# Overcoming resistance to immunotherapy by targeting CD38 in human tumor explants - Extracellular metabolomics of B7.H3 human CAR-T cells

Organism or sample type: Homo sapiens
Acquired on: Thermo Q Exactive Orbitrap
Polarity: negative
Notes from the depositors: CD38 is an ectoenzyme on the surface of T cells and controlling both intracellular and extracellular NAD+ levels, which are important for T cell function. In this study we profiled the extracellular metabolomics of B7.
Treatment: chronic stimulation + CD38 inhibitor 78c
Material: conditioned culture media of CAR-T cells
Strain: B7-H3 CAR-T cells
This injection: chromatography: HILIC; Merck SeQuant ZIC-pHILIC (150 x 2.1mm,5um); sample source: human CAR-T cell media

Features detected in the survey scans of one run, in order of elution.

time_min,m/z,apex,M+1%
9.88,343.123,4.3e5,-
9.88,172.061,4.2e5,-
9.88,182.058,3.1e5,-
9.88,327.996,3.0e5,-
9.90,275.040,1.4e6,13
9.90,216.051,1.3e6,-
9.90,218.066,6.5e5,-
9.90,134.049,5.7e5,-
9.90,146.093,4.4e5,-
9.90,145.999,4.2e5,-
9.90,186.025,4.1e5,-
9.90,321.141,3.3e5,-
9.90,407.178,3.2e5,-
9.90,336.898,3.0e5,-
9.90,202.072,2.8e5,-
9.92,186.040,2.2e6,-
9.92,187.024,5.9e5,-
9.92,450.947,3.2e5,-
9.92,257.125,2.5e5,-
9.94,267.071,4.3e5,-
9.94,271.056,4.1e5,-
9.96,265.056,6.4e5,-
9.96,274.056,5.6e5,-
9.96,327.046,5.3e5,-
9.96,132.022,3.9e5,-
9.98,301.065,2.5e6,9
9.98,189.040,7.6e5,-
9.98,132.024,5.1e5,-
9.98,323.047,4.8e5,-
9.98,300.048,4.1e5,-
10.00,270.988,5.1e5,-
10.00,293.051,3.3e5,-
10.00,182.009,2.8e5,-
10.00,169.014,2.7e5,-
10.02,202.035,2.0e6,9
10.02,160.061,1.2e6,-
10.02,132.024,1.0e6,-
10.02,132.041,6.6e5,-
10.02,411.058,3.7e5,-
10.02,335.061,3.3e5,-
10.02,254.030,3.2e5,-
10.02,220.082,3.1e5,-
10.04,330.066,4.1e5,-
10.04,292.059,4.1e5,-
10.04,232.046,3.8e5,-
10.04,433.079,3.7e5,-
10.04,194.004,2.8e5,-
10.06,114.019,1.9e6,-
10.06,175.047,1.5e6,-
10.06,133.027,5.1e5,-
10.06,201.051,4.8e5,-
10.06,309.031,4.3e5,-
10.06,303.023,4.3e5,-
10.06,346.039,3.7e5,-
10.06,442.069,3.6e5,-
10.06,276.035,3.4e5,-
10.06,236.003,3.4e5,-
10.06,193.061,3.0e5,-
10.06,278.051,2.7e5,-
10.06,309.018,2.4e5,-
10.08,224.023,5.7e5,-
10.08,188.056,5.1e5,-
10.08,102.019,4.1e5,-
10.08,474.145,3.7e5,-
10.08,169.986,3.7e5,-
10.08,283.066,3.1e5,-
10.08,377.053,2.8e5,-
10.08,331.013,2.6e5,-
10.08,214.035,2.6e5,-
10.08,89.035,2.6e5,-
10.08,236.077,2.5e5,-
10.10,212.020,4.6e5,-
10.10,259.056,4.5e5,-
10.10,474.095,2.7e5,-
10.10,335.090,2.7e5,-
10.12,160.025,2.4e6,8
10.12,319.075,2.1e6,-
10.12,171.006,1.9e6,17
10.12,363.072,1.5e6,-
10.12,395.063,9.4e5,14
10.12,199.024,4.6e5,-
10.12,132.041,4.3e5,-
10.12,336.074,3.7e5,-
10.12,306.063,3.7e5,-
10.12,459.006,3.2e5,-
10.12,333.074,2.8e5,-
10.15,336.109,2.1e6,-
10.15,229.011,6.1e5,-
10.15,381.030,3.9e5,-
10.15,251.051,3.8e5,-
10.15,285.095,3.6e5,-
10.15,341.057,2.9e5,-
10.15,275.135,2.8e5,-
10.17,256.046,9.8e5,14
10.17,162.040,5.9e5,-
10.17,248.077,4.8e5,-
10.17,194.905,3.6e5,-
10.17,271.104,2.9e5,-
10.17,352.105,2.9e5,-
10.17,291.035,2.7e5,-
10.19,122.024,2.5e6,7
10.21,346.007,1.3e6,14
10.21,308.098,1.1e6,19
10.21,338.021,4.6e5,-
10.21,329.120,4.0e5,-
10.21,164.062,3.9e5,-
10.21,190.017,3.1e5,-
10.21,345.011,3.1e5,-
10.23,364.984,4.1e5,-
10.23,164.049,4.0e5,-
10.23,166.998,2.4e5,-
10.25,351.102,2.4e6,-
10.25,506.171,3.1e5,-
10.25,367.075,2.8e5,-
10.27,268.029,2.5e6,-
10.27,186.038,2.1e6,-
10.27,322.044,1.2e6,-
10.27,267.033,7.8e5,-
10.27,279.083,4.6e5,-
10.27,190.052,4.1e5,-
10.27,109.029,3.6e5,-
10.27,173.957,3.0e5,-
10.27,248.038,2.7e5,-
10.27,538.147,2.7e5,-
10.27,227.019,2.7e5,-
10.27,533.135,2.6e5,-
10.27,373.084,2.5e5,-
10.29,174.040,1.7e6,7
10.29,208.028,1.2e6,-
10.29,337.041,9.9e5,17
10.29,253.031,9.4e5,-
10.29,291.083,4.4e5,-
10.29,442.961,4.0e5,-
10.29,302.051,4.0e5,-
10.29,193.035,4.0e5,-
10.29,144.066,3.8e5,-
10.29,320.079,2.9e5,-
10.29,371.046,2.9e5,-
10.29,202.012,2.7e5,-
10.33,378.065,6.1e5,-
10.33,316.064,5.4e5,-
10.33,301.067,5.1e5,-
10.33,341.108,3.9e5,-
10.33,274.002,3.6e5,-
10.33,396.076,2.9e5,-
10.35,382.079,1.5e6,15
10.35,390.981,1.5e6,-
10.35,219.050,1.0e6,-
10.35,580.258,6.2e5,29
10.37,172.957,2.6e6,-
10.37,130.087,2.1e6,-
10.37,73.029,1.5e6,-
10.37,95.980,1.3e6,-
10.37,296.037,1.1e6,-
10.37,154.947,8.3e5,-
10.37,127.999,7.9e5,-
10.37,232.924,7.7e5,-
10.37,347.042,7.5e5,-
10.37,365.053,6.6e5,12
10.37,381.083,5.3e5,-
10.37,196.025,4.6e5,-
10.37,355.051,3.8e5,-
10.37,340.124,2.8e5,-
10.39,130.022,1.7e6,-
10.39,218.030,1.4e6,-
10.39,468.958,4.6e5,25
10.39,339.056,4.6e5,-
10.40,96.977,8.5e5,-
10.42,294.993,2.0e6,-
10.42,336.104,9.8e5,-
10.42,313.003,7.3e5,-
10.42,361.017,6.8e5,-
10.42,343.028,6.6e5,-
10.42,258.038,5.0e5,-
10.42,147.023,4.6e5,-
10.42,147.034,3.5e5,-
10.42,251.003,2.8e5,-
10.44,441.049,6.3e5,18
10.44,361.038,5.3e5,-
10.44,281.027,5.3e5,-
10.44,505.030,5.2e5,25
10.44,251.017,3.0e5,-
10.44,486.023,2.9e5,-
10.44,129.023,2.9e5,-
10.44,157.014,2.8e5,-
10.44,113.005,2.7e5,-
10.46,293.996,5.3e5,-
10.46,381.048,5.2e5,-
10.46,191.026,4.6e5,-
10.46,250.986,3.7e5,-
10.46,116.983,3.5e5,-
10.46,146.975,3.1e5,-
10.46,558.062,2.5e5,-
10.48,454.088,2.6e6,-
10.48,487.019,1.1e6,-
10.48,377.016,4.8e5,-
10.48,559.058,4.5e5,-
10.48,629.697,3.0e5,87
10.50,152.980,1.4e6,-
10.50,423.038,1.3e6,-
10.50,217.015,1.2e6,-
10.50,405.028,8.4e5,-
10.50,213.001,4.0e5,-
10.50,520.989,3.2e5,-
10.50,189.051,2.7e5,-
10.50,231.050,2.7e5,-
10.52,245.029,1.2e6,13
10.52,363.037,8.0e5,-
10.52,446.074,3.1e5,-
10.52,208.046,2.7e5,-
10.52,362.041,2.5e5,-
10.54,76.970,1.6e6,-
10.54,443.013,9.2e5,20
10.54,130.998,7.6e5,-
10.54,502.979,6.1e5,17
10.54,228.051,5.3e5,-
10.54,276.972,5.0e5,-
10.54,475.007,2.4e5,-
10.56,83.014,1.6e6,-
10.56,71.014,1.4e6,-
10.56,425.002,1.4e6,19
10.56,453.025,1.2e6,14
10.56,501.022,1.1e6,-
10.56,431.043,7.2e5,-
10.56,387.053,6.4e5,-
10.56,471.035,5.0e5,-
10.56,413.032,4.4e5,-
10.56,294.082,4.3e5,-
10.56,74.007,3.8e5,-
10.56,233.077,3.5e5,-
10.56,342.990,3.5e5,-
10.56,369.043,3.4e5,-
10.56,216.019,3.2e5,-
10.56,523.003,2.5e5,-
10.56,421.072,2.5e5,-
10.58,439.029,4.1e5,-
10.58,479.039,2.6e5,-
10.58,153.980,2.5e5,-
10.60,247.030,2.7e6,-
10.60,151.984,2.4e6,-
10.60,75.008,2.2e6,-
10.60,117.996,4.3e5,-
10.60,265.056,4.1e5,-
10.60,417.051,2.4e5,-
10.62,358.975,1.6e6,-
10.62,240.014,1.0e6,-
10.62,456.952,5.1e5,-
10.62,397.042,4.4e5,-
10.62,399.041,3.7e5,-
10.62,310.978,3.4e5,-
10.62,249.026,3.3e5,-
10.62,223.024,2.8e5,-
10.64,406.030,1.8e6,-
10.64,424.041,1.1e6,-
10.64,379.032,8.5e5,-
10.64,330.952,7.4e5,-
10.64,366.973,4.4e5,-
10.64,341.072,4.1e5,-
10.64,285.025,2.5e5,-
10.65,158.925,2.7e6,-
10.65,242.030,6.9e5,-
10.65,377.016,5.8e5,-
10.65,175.984,4.3e5,-
10.65,395.027,4.2e5,-
10.65,434.969,3.6e5,-
10.65,124.007,2.6e5,-
10.67,296.982,2.1e6,-
10.67,394.959,1.7e6,-
10.67,314.992,7.2e5,-
10.67,295.985,5.5e5,-
10.67,245.006,4.9e5,-
10.67,393.962,4.6e5,-
10.67,117.036,4.1e5,-
10.67,245.971,3.8e5,-
10.67,374.959,3.4e5,-
10.67,200.943,3.2e5,-
10.69,304.991,5.0e5,-
10.69,326.988,3.2e5,-
10.69,386.973,2.7e5,-
10.69,386.835,2.6e5,-
10.71,229.011,7.5e5,-
10.71,175.946,7.4e5,-
10.71,608.835,5.0e5,-
10.71,195.018,4.8e5,-
10.71,136.962,4.7e5,-
10.71,308.057,4.5e5,-
10.71,122.966,4.3e5,-
10.71,260.088,4.3e5,-
10.71,325.874,3.1e5,-
10.71,401.069,2.8e5,-
10.71,410.918,2.7e5,-
10.73,610.800,2.5e6,8
10.73,316.868,1.6e6,-
10.73,412.869,9.3e5,22
10.73,684.833,8.8e5,-
10.73,458.852,8.6e5,-
10.73,255.912,7.6e5,-
10.73,428.855,7.2e5,-
10.73,202.932,7.1e5,-
10.73,156.936,6.4e5,-
10.73,634.746,5.5e5,-
10.73,782.810,5.2e5,-
10.73,296.869,4.9e5,-
10.73,360.875,4.4e5,-
10.73,495.865,3.7e5,-
10.73,526.831,3.7e5,-
10.73,298.857,3.5e5,-
10.73,258.061,3.2e5,-
10.73,518.818,2.7e5,-
10.73,376.835,2.6e5,-
10.73,201.935,2.4e5,-
10.75,488.876,2.3e6,-
10.75,132.946,1.8e6,-
10.75,510.859,1.3e6,-
10.75,586.853,1.2e6,-
10.75,496.862,1.1e6,-
10.75,474.812,1.1e6,-
10.75,140.976,1.1e6,-
10.75,732.723,7.8e5,-
10.75,115.040,5.2e5,-
10.75,252.923,5.2e5,-
10.75,300.908,5.0e5,-
10.75,256.909,5.0e5,-
10.75,80.963,3.8e5,-
10.75,706.814,3.8e5,-
10.75,280.909,3.7e5,-
10.75,256.917,3.6e5,-
10.75,880.787,3.2e5,-
10.75,139.980,3.1e5,-
10.75,378.886,2.8e5,-
10.75,274.140,2.5e5,-
10.77,394.846,1.3e6,-
10.77,652.756,7.2e5,-
10.77,234.913,6.6e5,-
10.77,96.944,6.5e5,-
10.77,134.943,6.5e5,-
10.77,441.078,5.6e5,-
10.77,96.959,5.5e5,-
10.77,618.786,5.0e5,-
10.77,96.979,4.3e5,-
10.77,276.885,4.2e5,-
10.77,572.789,3.6e5,-
10.77,126.019,3.6e5,-
10.77,220.942,2.9e5,-
10.77,444.828,2.6e5,-
10.79,259.022,1.9e6,-
10.79,343.102,1.2e6,-
10.79,356.999,7.3e5,-
10.79,330.879,7.1e5,-
10.79,232.902,6.4e5,-
10.79,538.817,5.2e5,-
10.79,554.778,4.7e5,-
10.79,237.902,4.0e5,-
10.79,114.019,4.0e5,-
10.79,432.856,3.5e5,-
10.79,228.027,3.4e5,-
10.79,716.764,2.9e5,-
10.79,352.889,2.4e5,-
10.81,314.879,1.8e6,-
10.81,172.025,1.4e6,-
10.81,86.024,1.1e6,-
10.81,103.003,9.1e5,-
10.81,397.889,8.9e5,-
10.81,118.951,8.0e5,-
10.81,534.803,6.5e5,-
10.81,436.827,5.4e5,-
10.81,142.014,4.8e5,-
10.81,136.949,4.3e5,-
10.83,198.917,1.7e6,-
10.83,143.035,1.3e6,-
10.83,311.037,1.3e6,-
10.83,274.980,7.5e5,-
10.83,131.046,6.0e5,-
10.83,160.025,3.2e5,-
10.83,152.035,2.9e5,-
10.85,135.945,7.3e5,-
10.85,337.088,6.6e5,-
10.85,371.025,3.7e5,-
10.85,632.783,3.5e5,-
10.85,261.024,3.4e5,-
10.85,226.035,3.0e5,-
10.85,296.894,3.0e5,-
10.87,333.058,1.0e6,-
10.87,376.020,4.4e5,-
10.87,230.990,4.3e5,-
10.87,532.840,3.3e5,-
10.87,168.990,2.8e5,-
10.89,377.016,2.1e6,15
10.89,281.970,6.0e5,-
10.89,216.051,4.4e5,-
10.89,305.031,3.9e5,-
10.89,205.035,2.6e5,-
10.91,277.032,2.6e6,9
10.91,282.966,2.0e6,-
10.91,333.026,1.8e6,14
10.91,395.027,1.5e6,17
10.91,349.021,1.0e6,-
10.91,96.973,8.3e5,-
10.91,363.001,8.0e5,-
10.91,274.024,7.9e5,-
